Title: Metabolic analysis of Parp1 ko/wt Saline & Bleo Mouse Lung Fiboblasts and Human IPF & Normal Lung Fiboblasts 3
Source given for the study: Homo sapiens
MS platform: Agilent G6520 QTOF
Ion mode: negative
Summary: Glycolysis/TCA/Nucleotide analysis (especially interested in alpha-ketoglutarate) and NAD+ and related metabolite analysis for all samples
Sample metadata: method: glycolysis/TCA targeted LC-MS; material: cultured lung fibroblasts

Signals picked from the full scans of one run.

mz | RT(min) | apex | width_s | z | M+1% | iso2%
298.046 | 2.03 | 8.4e2 | 14 | - | - | -
558.463 | 2.03 | 8.2e2 | 19 | - | - | -
373.291 | 2.03 | 6.4e2 | 5 | - | - | -
582.511 | 2.05 | 9.8e2 | 7 | - | - | -
818.311 | 2.05 | 9.4e2 | 8 | - | - | -
739.525 | 2.05 | 7.9e2 | 11 | - | - | -
235.173 | 2.05 | 7.3e2 | 8 | - | - | -
284.201 | 2.05 | 6.7e2 | 11 | - | - | -
870.181 | 2.05 | 6.6e2 | 7 | - | - | -
178.085 | 2.05 | 6.5e2 | 8 | - | - | -
846.335 | 2.05 | 6.1e2 | 15 | - | - | -
544.447 | 2.06 | 1.0e3 | 36 | - | - | -
675.512 | 2.06 | 9.4e2 | 7 | - | - | -
678.586 | 2.06 | 8.8e2 | 33 | - | - | -
679.535 | 2.06 | 8.7e2 | 19 | - | - | -
568.497 | 2.06 | 8.1e2 | 7 | - | - | -
300.179 | 2.06 | 8.1e2 | 11 | - | - | -
582.504 | 2.06 | 7.4e2 | 24 | - | - | -
130.087 | 2.06 | 7.2e2 | 14 | - | - | -
740.511 | 2.06 | 6.7e2 | 28 | - | - | -
677.515 | 2.06 | 6.0e2 | 5 | - | - | -
687.538 | 2.06 | 5.9e2 | 20 | - | - | -
624.560 | 2.06 | 5.9e2 | 9 | - | - | -
869.611 | 2.08 | 1.3e3 | 26 | - | - | -
221.151 | 2.08 | 1.2e3 | 7 | - | - | -
806.568 | 2.08 | 1.1e3 | 14 | 1 | 44 | -
653.531 | 2.08 | 1.0e3 | 16 | - | - | -
654.549 | 2.08 | 9.9e2 | 20 | - | - | -
848.609 | 2.08 | 6.0e2 | 8 | - | - | -
699.516 | 2.10 | 1.0e3 | 23 | 1 | 51 | -
769.524 | 2.10 | 8.6e2 | 23 | - | - | -
418.325 | 2.10 | 5.7e2 | 9 | - | - | -
598.523 | 2.11 | 1.3e3 | 22 | 1 | 42 | -
580.357 | 2.11 | 1.0e3 | 34 | - | - | -
727.543 | 2.11 | 7.7e2 | 18 | - | - | -
705.602 | 2.11 | 7.6e2 | 27 | - | - | -
552.330 | 2.11 | 7.3e2 | 34 | - | - | -
735.526 | 2.11 | 7.1e2 | 25 | - | - | -
824.568 | 2.11 | 6.9e2 | 17 | - | - | -
1080.011 | 2.11 | 6.3e2 | 48 | - | - | -
882.024 | 2.11 | 6.1e2 | 44 | - | - | -
803.569 | 2.11 | 5.8e2 | 26 | - | - | -
594.510 | 2.13 | 1.4e3 | 12 | - | - | -
838.558 | 2.13 | 1.2e3 | 35 | 1 | 47 | -
864.574 | 2.13 | 1.2e3 | 24 | 1 | 51 | -
830.581 | 2.13 | 1.2e3 | 31 | 1 | 53 | -
285.101 | 2.13 | 1.2e3 | 15 | - | - | -
701.527 | 2.13 | 1.1e3 | 25 | - | - | -
300.183 | 2.13 | 8.5e2 | 16 | - | - | -
815.553 | 2.13 | 8.2e2 | 18 | - | - | -
142.019 | 2.13 | 7.1e2 | 20 | - | - | -
725.528 | 2.13 | 6.6e2 | 17 | 1 | 68 | -
871.663 | 2.13 | 6.5e2 | 24 | - | - | -
854.577 | 2.13 | 5.9e2 | 15 | - | - | -
174.988 | 2.13 | 5.6e2 | 7 | - | - | -
788.543 | 2.15 | 1.6e3 | 29 | - | - | -
843.579 | 2.15 | 1.6e3 | 24 | - | - | -
763.582 | 2.15 | 1.6e3 | 15 | - | - | -
417.315 | 2.15 | 1.1e3 | 10 | - | - | -
870.610 | 2.15 | 1.0e3 | 29 | - | - | -
193.056 | 2.15 | 8.2e2 | 17 | - | - | -
852.591 | 2.15 | 5.9e2 | 7 | - | - | -
401.324 | 2.15 | 5.8e2 | 9 | - | - | -
437.289 | 2.16 | 1.1e3 | 29 | - | - | -
776.559 | 2.16 | 9.9e2 | 26 | 1 | 56 | 108
832.599 | 2.16 | 8.8e2 | 24 | - | - | -
738.522 | 2.16 | 7.8e2 | 9 | - | - | -
571.466 | 2.16 | 6.9e2 | 37 | - | - | -
279.232 | 2.16 | 6.2e2 | 17 | - | - | -
399.310 | 2.16 | 5.6e2 | 13 | - | - | -
841.575 | 2.18 | 1.5e3 | 35 | - | - | -
240.160 | 2.18 | 1.5e3 | 31 | - | - | -
847.618 | 2.18 | 1.3e3 | 30 | - | - | -
802.562 | 2.18 | 1.2e3 | 13 | - | - | -
805.578 | 2.18 | 9.3e2 | 33 | - | - | -
253.090 | 2.18 | 8.1e2 | 24 | - | - | -
612.544 | 2.18 | 6.7e2 | 31 | - | - | -
368.217 | 2.18 | 6.3e2 | 24 | - | - | -
769.534 | 2.18 | 6.2e2 | 14 | - | - | -
733.541 | 2.18 | 5.8e2 | 17 | - | - | -
537.504 | 2.20 | 1.1e3 | 28 | - | - | -
373.295 | 2.20 | 7.9e2 | 23 | - | - | -
415.302 | 2.20 | 7.5e2 | 27 | - | - | -
576.485 | 2.20 | 5.6e2 | 8 | - | - | -
312.288 | 2.21 | 1.0e3 | 25 | - | - | -
1176.234 | 2.21 | 9.6e2 | 16 | - | - | -
654.556 | 2.21 | 9.5e2 | 39 | - | - | -
935.959 | 2.21 | 8.7e2 | 5 | - | - | -
892.605 | 2.21 | 7.0e2 | 28 | - | - | -
445.368 | 2.21 | 6.9e2 | 17 | - | - | -
785.979 | 2.21 | 6.3e2 | 8 | - | - | -
235.176 | 2.21 | 5.9e2 | 8 | - | - | -
174.993 | 2.21 | 5.7e2 | 14 | - | - | -
806.575 | 2.23 | 8.9e2 | 16 | - | - | -
336.325 | 2.23 | 8.3e2 | 22 | - | - | -
759.568 | 2.23 | 8.3e2 | 28 | - | - | -
371.066 | 2.23 | 6.5e2 | 31 | - | - | -
854.592 | 2.23 | 6.0e2 | 6 | - | - | -
528.284 | 2.23 | 5.8e2 | 41 | - | - | -
814.550 | 2.25 | 1.5e3 | 33 | - | - | -
